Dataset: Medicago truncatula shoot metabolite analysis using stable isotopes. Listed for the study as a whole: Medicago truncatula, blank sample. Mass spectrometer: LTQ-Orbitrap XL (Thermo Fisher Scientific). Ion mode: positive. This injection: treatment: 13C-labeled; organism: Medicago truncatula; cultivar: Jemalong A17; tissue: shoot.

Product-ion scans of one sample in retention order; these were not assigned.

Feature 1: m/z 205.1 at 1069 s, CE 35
188.1:3 189.1:100

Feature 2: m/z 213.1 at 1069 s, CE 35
198.1:100

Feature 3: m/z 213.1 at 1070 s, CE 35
197.1:100

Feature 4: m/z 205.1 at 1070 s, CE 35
188.1:100 189.2:9

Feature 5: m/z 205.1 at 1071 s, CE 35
188.2:4 189.1:100

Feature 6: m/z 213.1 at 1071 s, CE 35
198.1:100

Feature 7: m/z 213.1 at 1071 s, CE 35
197.1:100

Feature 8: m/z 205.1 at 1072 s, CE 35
188.1:100 189.2:9

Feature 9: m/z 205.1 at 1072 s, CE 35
189.0:100

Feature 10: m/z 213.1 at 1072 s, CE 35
198.2:100

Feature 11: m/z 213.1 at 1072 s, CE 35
197.2:100

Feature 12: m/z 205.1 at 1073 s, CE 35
188.1:100 189.1:8
